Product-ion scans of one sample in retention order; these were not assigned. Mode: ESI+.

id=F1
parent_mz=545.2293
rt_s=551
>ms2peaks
146.096 0.070, 128.062 0.048, 119.085 0.065, 115.053 0.060, 107.085 0.056
105.069 0.086, 98.059 0.051, 95.085 0.049, 93.069 0.064, 91.054 0.130
86.059 0.051, 81.069 0.048, 79.054 0.074, 77.038 0.106, 67.054 0.050
59.060 1.000, 57.033 0.048, 55.054 0.070

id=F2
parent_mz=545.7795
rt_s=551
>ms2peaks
146.096 0.068, 128.062 0.051, 119.085 0.067, 115.053 0.061, 107.085 0.055
105.069 0.094, 98.059 0.057, 93.069 0.061, 91.054 0.129, 86.059 0.051
81.069 0.055, 79.054 0.079, 77.038 0.108, 67.053 0.057, 59.060 1.000
57.033 0.050, 55.053 0.070, 45.033 0.053

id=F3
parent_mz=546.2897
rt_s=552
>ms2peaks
146.096 0.071, 128.062 0.051, 119.085 0.064, 115.053 0.054, 107.085 0.057
105.069 0.091, 98.059 0.055, 93.069 0.060, 91.054 0.126, 86.059 0.054
81.069 0.049, 79.054 0.075, 77.038 0.104, 67.053 0.050, 59.060 1.000
57.033 0.052, 55.053 0.071, 45.033 0.071

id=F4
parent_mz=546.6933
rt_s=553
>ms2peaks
347.203 0.091, 189.137 0.046, 133.085 0.052, 119.085 0.040, 105.069 0.047
98.984 0.101, 91.054 0.048, 59.060 1.000

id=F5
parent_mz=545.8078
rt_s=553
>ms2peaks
146.096 0.074, 128.062 0.050, 119.085 0.069, 115.054 0.058, 109.064 0.049
107.085 0.053, 105.069 0.088, 98.059 0.052, 93.069 0.062, 91.054 0.133
89.059 0.064, 86.059 0.055, 79.054 0.076, 77.038 0.105, 67.053 0.054
59.060 1.000, 55.053 0.069, 45.033 0.090

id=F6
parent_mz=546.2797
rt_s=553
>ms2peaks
347.203 0.087, 189.137 0.049, 133.085 0.055, 105.069 0.047, 98.984 0.121
91.054 0.044, 59.060 1.000

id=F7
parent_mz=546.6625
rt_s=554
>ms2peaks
347.203 0.087, 189.137 0.048, 133.085 0.049, 105.069 0.052, 98.984 0.110
91.054 0.050, 59.060 1.000

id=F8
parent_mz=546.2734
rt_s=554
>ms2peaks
146.096 0.072, 128.062 0.053, 119.085 0.068, 115.054 0.056, 107.085 0.057
105.069 0.095, 93.069 0.061, 91.054 0.128, 89.059 0.048, 86.059 0.050
81.069 0.052, 79.054 0.073, 77.038 0.105, 69.033 0.047, 67.053 0.052
59.060 1.000, 55.053 0.070, 45.033 0.070

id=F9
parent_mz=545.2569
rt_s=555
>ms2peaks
146.096 0.071, 128.063 0.050, 119.085 0.075, 115.054 0.060, 109.064 0.050
107.085 0.056, 105.069 0.093, 95.085 0.048, 93.069 0.066, 91.054 0.132
81.069 0.051, 79.053 0.073, 77.038 0.112, 69.033 0.051, 67.053 0.054
59.060 1.000, 55.053 0.076, 45.033 0.060

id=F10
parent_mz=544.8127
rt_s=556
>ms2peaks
146.096 0.072, 128.063 0.050, 119.085 0.069, 115.054 0.061, 109.064 0.048
107.085 0.054, 105.069 0.089, 95.085 0.048, 93.069 0.065, 91.054 0.139
86.059 0.053, 81.069 0.054, 79.054 0.077, 77.038 0.109, 69.033 0.055
67.054 0.054, 59.060 1.000, 55.054 0.074

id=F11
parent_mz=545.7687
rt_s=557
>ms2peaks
146.096 0.067, 129.069 0.047, 128.063 0.048, 119.085 0.068, 115.054 0.059
109.064 0.047, 107.085 0.059, 105.069 0.089, 95.085 0.049, 93.069 0.065
91.054 0.129, 81.069 0.053, 79.054 0.078, 77.038 0.112, 69.033 0.062
67.053 0.049, 59.060 1.000, 55.053 0.080

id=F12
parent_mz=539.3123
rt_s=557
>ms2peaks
146.096 0.066, 131.085 0.050, 128.063 0.052, 119.085 0.069, 115.054 0.061
109.064 0.050, 107.085 0.053, 105.069 0.099, 93.069 0.062, 91.054 0.135
81.069 0.056, 79.054 0.079, 77.038 0.116, 69.033 0.076, 67.053 0.058
59.060 1.000, 58.064 0.051, 55.053 0.072

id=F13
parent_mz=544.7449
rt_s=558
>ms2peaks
146.096 0.067, 129.069 0.050, 128.063 0.053, 119.085 0.068, 115.054 0.063
107.085 0.056, 105.069 0.097, 95.085 0.049, 93.069 0.064, 91.054 0.136
81.069 0.055, 79.053 0.077, 77.038 0.112, 69.033 0.085, 67.053 0.052
59.060 1.000, 58.064 0.050, 55.053 0.071

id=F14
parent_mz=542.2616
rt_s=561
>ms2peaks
146.096 0.070, 128.063 0.052, 119.085 0.067, 115.054 0.062, 107.085 0.056
105.069 0.095, 95.085 0.050, 93.069 0.063, 91.054 0.138, 81.069 0.056
79.054 0.079, 77.038 0.113, 69.033 0.058, 67.053 0.058, 65.038 0.051
59.060 1.000, 58.064 0.049, 55.053 0.072

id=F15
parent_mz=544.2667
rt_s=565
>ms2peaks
146.096 0.076, 128.062 0.051, 119.085 0.074, 115.054 0.063, 109.064 0.048
107.085 0.064, 105.069 0.102, 95.085 0.052, 93.069 0.068, 91.054 0.155
81.069 0.057, 79.053 0.082, 77.038 0.112, 69.033 0.050, 67.053 0.061
65.038 0.047, 59.060 1.000, 55.053 0.091

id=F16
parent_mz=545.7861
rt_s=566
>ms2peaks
146.096 0.073, 131.084 0.046, 128.062 0.058, 119.085 0.073, 115.053 0.071
109.064 0.052, 107.085 0.063, 105.069 0.097, 95.085 0.053, 93.069 0.070
91.054 0.150, 81.069 0.055, 79.054 0.086, 77.038 0.114, 69.033 0.050
67.053 0.059, 59.060 1.000, 55.053 0.097

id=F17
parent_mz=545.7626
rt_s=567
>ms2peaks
179.117 0.056, 146.096 0.076, 128.062 0.060, 119.085 0.075, 115.053 0.068
109.064 0.051, 107.085 0.062, 105.069 0.102, 95.085 0.052, 93.069 0.067
91.054 0.182, 81.069 0.062, 79.053 0.084, 77.038 0.116, 69.033 0.053
67.053 0.058, 59.060 1.000, 55.053 0.098

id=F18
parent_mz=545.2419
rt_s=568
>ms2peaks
146.096 0.072, 128.062 0.053, 119.085 0.068, 115.054 0.064, 107.085 0.064
105.069 0.102, 95.085 0.053, 93.069 0.070, 91.054 0.164, 86.059 0.051
81.069 0.053, 79.054 0.081, 77.038 0.112, 67.053 0.060, 65.038 0.049
59.060 1.000, 55.053 0.089, 45.033 0.057

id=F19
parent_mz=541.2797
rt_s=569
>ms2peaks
179.117 0.049, 146.096 0.075, 128.062 0.056, 119.085 0.073, 115.053 0.055
109.064 0.049, 107.085 0.064, 105.069 0.100, 95.085 0.050, 93.069 0.068
91.054 0.172, 81.069 0.055, 79.053 0.080, 77.038 0.111, 67.053 0.057
59.060 1.000, 55.053 0.086, 45.033 0.068

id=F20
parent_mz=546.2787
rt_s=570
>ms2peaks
146.096 0.074, 128.062 0.052, 119.085 0.070, 115.053 0.062, 109.064 0.050
107.085 0.057, 105.069 0.101, 95.085 0.051, 93.069 0.064, 91.054 0.173
89.059 0.052, 81.069 0.054, 79.053 0.077, 77.038 0.111, 67.053 0.050
59.060 1.000, 55.053 0.092, 45.033 0.077

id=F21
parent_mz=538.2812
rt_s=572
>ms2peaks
146.096 0.077, 145.100 0.051, 131.085 0.058, 128.062 0.056, 119.085 0.071
115.053 0.067, 107.085 0.059, 105.069 0.096, 95.085 0.053, 93.069 0.062
91.054 0.181, 81.069 0.054, 79.054 0.081, 77.038 0.114, 67.053 0.060
59.060 1.000, 55.053 0.100, 45.033 0.064

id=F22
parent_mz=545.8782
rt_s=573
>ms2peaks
146.096 0.076, 131.084 0.053, 129.069 0.053, 128.062 0.069, 119.085 0.076
115.054 0.070, 107.085 0.062, 105.069 0.111, 95.085 0.059, 93.069 0.070
91.054 0.189, 81.069 0.059, 79.053 0.082, 77.038 0.118, 67.053 0.069
59.060 1.000, 55.053 0.106, 45.033 0.057

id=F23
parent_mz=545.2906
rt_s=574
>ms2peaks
179.117 0.056, 146.096 0.072, 131.085 0.054, 129.069 0.051, 128.062 0.063
119.085 0.071, 115.054 0.064, 107.085 0.060, 105.069 0.104, 95.085 0.059
93.069 0.067, 91.054 0.183, 81.069 0.056, 79.053 0.085, 77.038 0.115
67.053 0.075, 59.060 1.000, 55.053 0.110

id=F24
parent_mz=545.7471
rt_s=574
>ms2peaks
189.137 0.055, 165.089 0.049, 154.122 0.183, 148.112 0.043, 145.101 0.046
128.062 0.045, 119.085 0.042, 105.069 0.056, 95.085 0.069, 91.054 0.076
59.060 1.000

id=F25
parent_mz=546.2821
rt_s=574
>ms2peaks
179.117 0.061, 146.096 0.077, 131.084 0.051, 129.069 0.052, 128.062 0.061
119.085 0.074, 115.053 0.063, 107.085 0.060, 105.069 0.105, 95.085 0.065
93.069 0.075, 91.054 0.191, 81.069 0.059, 79.053 0.081, 77.038 0.117
67.053 0.093, 59.060 1.000, 55.053 0.111

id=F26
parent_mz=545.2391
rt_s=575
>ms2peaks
189.137 0.059, 154.122 0.238, 148.112 0.042, 128.062 0.042, 119.085 0.047
115.053 0.041, 105.069 0.056, 95.085 0.083, 91.054 0.075, 59.060 1.000

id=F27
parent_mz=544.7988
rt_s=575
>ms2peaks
179.117 0.063, 154.122 0.056, 146.096 0.079, 131.085 0.055, 128.062 0.058
119.085 0.078, 115.053 0.066, 107.085 0.065, 105.069 0.105, 95.085 0.065
93.069 0.071, 91.054 0.196, 79.054 0.081, 77.038 0.116, 67.054 0.099
65.038 0.057, 59.060 1.000, 55.053 0.115

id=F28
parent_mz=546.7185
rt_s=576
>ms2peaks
189.137 0.054, 154.122 0.216, 119.085 0.046, 105.069 0.053, 95.085 0.077
91.054 0.075, 59.060 1.000

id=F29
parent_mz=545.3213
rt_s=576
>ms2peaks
179.117 0.060, 146.096 0.076, 131.085 0.051, 128.062 0.061, 119.085 0.069
115.054 0.062, 107.085 0.061, 105.069 0.102, 95.085 0.067, 93.069 0.069
91.054 0.191, 81.069 0.057, 79.053 0.081, 77.038 0.110, 67.054 0.098
65.038 0.052, 59.060 1.000, 55.053 0.109

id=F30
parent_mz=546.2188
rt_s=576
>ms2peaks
189.137 0.058, 154.122 0.162, 128.062 0.043, 119.085 0.044, 115.053 0.040
105.069 0.056, 95.085 0.070, 91.054 0.075, 59.060 1.000

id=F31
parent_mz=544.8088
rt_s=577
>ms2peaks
179.117 0.059, 146.096 0.074, 131.085 0.056, 128.062 0.060, 119.085 0.078
115.054 0.069, 107.085 0.071, 105.069 0.109, 98.059 0.060, 95.085 0.066
93.069 0.073, 91.054 0.193, 81.069 0.057, 79.054 0.083, 77.038 0.115
67.053 0.089, 59.060 1.000, 55.053 0.108

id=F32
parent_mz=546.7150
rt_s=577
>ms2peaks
189.137 0.056, 154.122 0.102, 148.112 0.042, 128.062 0.041, 119.085 0.046
115.054 0.040, 105.069 0.055, 95.085 0.053, 91.054 0.077, 59.060 1.000

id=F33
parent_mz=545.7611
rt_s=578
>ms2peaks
179.117 0.053, 146.096 0.074, 128.062 0.058, 119.085 0.077, 115.054 0.065
107.085 0.068, 105.069 0.106, 98.060 0.056, 95.085 0.062, 93.069 0.072
91.054 0.201, 81.069 0.061, 79.054 0.085, 77.038 0.115, 67.053 0.074
65.038 0.056, 59.060 1.000, 55.053 0.097

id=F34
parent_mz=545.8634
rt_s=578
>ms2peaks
179.117 0.058, 146.096 0.074, 131.084 0.052, 128.062 0.057, 119.085 0.077
115.053 0.065, 107.085 0.067, 105.069 0.097, 95.085 0.057, 93.069 0.072
91.054 0.187, 81.069 0.061, 79.053 0.081, 77.038 0.116, 67.053 0.069
65.038 0.053, 59.060 1.000, 55.053 0.091

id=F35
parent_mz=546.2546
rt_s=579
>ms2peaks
179.117 0.054, 146.096 0.081, 131.084 0.056, 128.062 0.056, 119.085 0.070
115.053 0.065, 107.085 0.068, 105.069 0.106, 95.085 0.056, 93.069 0.067
91.054 0.204, 81.069 0.057, 79.054 0.083, 77.038 0.117, 67.053 0.059
65.038 0.056, 59.060 1.000, 55.053 0.083

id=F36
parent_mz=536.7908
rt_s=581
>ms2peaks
179.117 0.056, 146.096 0.073, 128.062 0.056, 119.085 0.078, 115.054 0.056
109.064 0.051, 107.085 0.067, 105.069 0.097, 95.085 0.051, 93.069 0.068
91.054 0.196, 81.069 0.056, 79.053 0.077, 77.038 0.111, 69.033 0.052
67.053 0.057, 59.060 1.000, 55.053 0.078

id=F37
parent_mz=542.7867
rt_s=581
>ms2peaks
179.117 0.060, 146.096 0.076, 128.062 0.056, 119.085 0.072, 115.053 0.065
107.085 0.069, 105.069 0.107, 95.085 0.053, 93.069 0.069, 91.054 0.195
81.069 0.057, 79.053 0.080, 77.038 0.113, 69.033 0.058, 67.053 0.055
65.038 0.056, 59.060 1.000, 55.053 0.079

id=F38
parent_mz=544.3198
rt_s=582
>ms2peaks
179.117 0.062, 146.096 0.078, 128.062 0.058, 119.085 0.070, 115.053 0.066
107.085 0.066, 105.069 0.102, 95.085 0.057, 93.069 0.072, 91.054 0.191
81.069 0.059, 79.053 0.080, 77.038 0.117, 69.033 0.056, 67.053 0.055
65.038 0.056, 59.060 1.000, 55.053 0.073

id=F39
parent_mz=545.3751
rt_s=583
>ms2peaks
179.117 0.063, 146.096 0.081, 128.062 0.055, 119.085 0.075, 115.053 0.066
107.085 0.069, 105.069 0.099, 95.085 0.056, 93.069 0.072, 91.054 0.197
81.069 0.057, 79.053 0.078, 77.038 0.110, 69.033 0.052, 67.053 0.057
65.038 0.054, 59.060 1.000, 55.053 0.081

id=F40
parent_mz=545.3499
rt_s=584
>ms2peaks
179.117 0.066, 146.096 0.075, 128.062 0.058, 119.085 0.075, 115.053 0.063
107.085 0.068, 105.069 0.099, 95.085 0.057, 93.069 0.067, 91.054 0.208
81.069 0.058, 79.053 0.084, 77.038 0.116, 67.053 0.059, 65.038 0.053
59.060 1.000, 55.053 0.084, 45.033 0.055

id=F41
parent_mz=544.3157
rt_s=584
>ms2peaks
179.117 0.068, 146.096 0.080, 128.062 0.059, 119.085 0.072, 115.053 0.071
107.085 0.069, 105.069 0.109, 95.085 0.059, 93.069 0.078, 91.054 0.205
81.069 0.059, 79.053 0.079, 77.038 0.111, 67.053 0.060, 65.038 0.055
59.060 1.000, 55.053 0.084, 45.033 0.057

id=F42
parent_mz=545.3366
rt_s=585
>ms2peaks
179.117 0.071, 146.096 0.077, 131.084 0.053, 128.062 0.058, 119.085 0.069
115.053 0.067, 107.085 0.063, 105.069 0.101, 95.085 0.056, 93.069 0.075
91.054 0.203, 81.069 0.058, 79.053 0.086, 77.038 0.113, 67.053 0.062
65.038 0.055, 59.060 1.000, 55.053 0.088

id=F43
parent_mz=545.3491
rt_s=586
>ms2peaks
179.117 0.067, 146.096 0.077, 128.063 0.059, 119.085 0.080, 115.053 0.064
109.064 0.054, 107.085 0.063, 105.069 0.112, 95.085 0.059, 93.069 0.074
91.054 0.198, 81.069 0.066, 79.053 0.087, 77.038 0.112, 67.053 0.055
65.038 0.054, 59.060 1.000, 55.053 0.096

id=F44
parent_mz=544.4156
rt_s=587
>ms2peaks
179.117 0.077, 146.096 0.083, 129.069 0.051, 128.062 0.059, 119.085 0.076
115.053 0.068, 107.085 0.066, 105.069 0.101, 95.085 0.054, 93.069 0.071
91.054 0.197, 81.069 0.057, 79.053 0.093, 77.038 0.112, 67.053 0.057
65.038 0.058, 59.060 1.000, 55.053 0.103

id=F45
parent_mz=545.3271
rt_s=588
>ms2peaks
179.117 0.089, 146.096 0.084, 128.063 0.058, 119.085 0.073, 115.053 0.069
109.064 0.052, 107.085 0.066, 105.069 0.109, 95.085 0.065, 93.069 0.068
91.054 0.206, 81.069 0.058, 79.053 0.087, 77.038 0.119, 67.053 0.060
65.038 0.056, 59.060 1.000, 55.053 0.095

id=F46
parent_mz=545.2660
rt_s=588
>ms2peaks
179.117 0.088, 146.096 0.079, 128.062 0.056, 119.085 0.077, 115.053 0.067
109.064 0.052, 107.085 0.063, 105.069 0.102, 95.085 0.056, 93.069 0.070
91.054 0.200, 81.069 0.056, 79.053 0.081, 77.038 0.112, 69.033 0.052
67.053 0.055, 59.060 1.000, 55.053 0.099

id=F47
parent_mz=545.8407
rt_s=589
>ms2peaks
179.117 0.095, 146.096 0.091, 145.101 0.057, 129.069 0.057, 128.062 0.062
119.085 0.078, 115.053 0.072, 107.085 0.067, 105.069 0.104, 95.085 0.059
93.069 0.074, 91.054 0.212, 81.069 0.064, 79.053 0.089, 77.038 0.124
67.053 0.062, 59.060 1.000, 55.053 0.101

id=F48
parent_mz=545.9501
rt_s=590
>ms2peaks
179.117 0.087, 146.096 0.086, 131.085 0.053, 128.062 0.058, 119.085 0.082
115.053 0.064, 107.085 0.065, 105.069 0.108, 95.085 0.055, 93.069 0.070
91.054 0.201, 81.069 0.061, 79.053 0.081, 77.038 0.120, 67.053 0.062
65.038 0.056, 59.060 1.000, 55.053 0.092

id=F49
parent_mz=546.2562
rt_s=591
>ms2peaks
179.117 0.086, 146.096 0.081, 145.100 0.056, 128.062 0.061, 119.085 0.081
115.054 0.068, 109.064 0.055, 107.085 0.074, 105.069 0.113, 95.085 0.057
93.069 0.075, 91.054 0.220, 81.069 0.061, 79.053 0.084, 77.038 0.125
67.053 0.059, 59.060 1.000, 55.053 0.096

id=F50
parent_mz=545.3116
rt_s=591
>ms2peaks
179.117 0.079, 146.096 0.088, 145.100 0.051, 128.061 0.059, 119.085 0.076
115.053 0.062, 109.064 0.053, 107.085 0.064, 105.069 0.107, 95.085 0.058
93.069 0.074, 91.054 0.195, 81.069 0.059, 79.053 0.080, 77.038 0.122
67.053 0.059, 59.060 1.000, 55.053 0.083

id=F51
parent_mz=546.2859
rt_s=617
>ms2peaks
248.168 0.054, 247.165 0.313, 205.163 0.138, 204.159 1.000, 203.152 0.062
202.143 0.083, 201.137 0.111, 189.138 0.048, 91.054 0.041, 59.060 0.648

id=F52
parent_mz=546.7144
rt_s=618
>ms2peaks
248.168 0.052, 247.165 0.330, 205.163 0.138, 204.160 1.000, 203.152 0.064
202.144 0.083, 201.137 0.106, 59.060 0.342

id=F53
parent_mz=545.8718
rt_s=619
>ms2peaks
248.169 0.053, 247.165 0.345, 205.163 0.141, 204.160 1.000, 203.152 0.074
202.144 0.086, 201.137 0.106, 59.060 0.294

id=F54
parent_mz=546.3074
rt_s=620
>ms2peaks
248.168 0.056, 247.165 0.345, 205.163 0.140, 204.160 1.000, 203.153 0.077
202.144 0.083, 201.137 0.105, 59.060 0.303

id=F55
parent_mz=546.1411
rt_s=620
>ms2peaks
248.168 0.049, 247.165 0.319, 205.163 0.139, 204.160 1.000, 203.152 0.080
202.143 0.080, 201.137 0.107, 59.060 0.409

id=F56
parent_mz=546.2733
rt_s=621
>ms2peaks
248.168 0.050, 247.165 0.304, 205.163 0.130, 204.159 1.000, 203.152 0.090
202.143 0.089, 201.137 0.113, 189.138 0.051, 91.054 0.043, 59.060 0.682

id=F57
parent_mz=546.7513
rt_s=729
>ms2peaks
212.127 0.156, 211.123 1.000, 197.103 0.053, 196.100 0.406, 195.092 0.077
189.138 0.047, 148.112 0.046, 59.060 0.396

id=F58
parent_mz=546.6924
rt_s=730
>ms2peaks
212.127 0.157, 211.123 1.000, 197.103 0.050, 196.100 0.406, 195.092 0.080
189.139 0.052, 148.112 0.044, 59.060 0.428

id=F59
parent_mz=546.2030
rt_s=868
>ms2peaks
177.111 0.086, 149.023 0.398, 133.085 0.417, 109.100 0.079, 95.085 0.200
89.059 1.000, 85.101 0.127, 83.085 0.083, 81.069 0.119, 77.038 0.103
73.064 0.445, 71.085 0.376, 69.069 0.122, 67.053 0.092, 59.060 0.487
57.069 0.607, 55.053 0.170, 45.033 0.645

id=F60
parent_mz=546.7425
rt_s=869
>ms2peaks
459.279 0.221, 441.296 0.358, 415.252 0.284, 371.227 0.274, 327.252 0.232
327.201 0.296, 283.174 0.249, 177.111 0.239, 149.023 0.871, 145.122 0.345
133.085 0.412, 95.085 0.164, 89.059 0.310, 85.101 0.521, 73.064 0.815
71.085 1.000, 59.060 0.966, 57.069 0.723

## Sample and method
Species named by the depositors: Water
Study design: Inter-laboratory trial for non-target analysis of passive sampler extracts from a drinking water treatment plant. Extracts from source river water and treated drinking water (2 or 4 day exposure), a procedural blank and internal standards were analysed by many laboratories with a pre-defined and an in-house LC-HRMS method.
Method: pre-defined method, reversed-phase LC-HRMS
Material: drinking water passive sampler extract
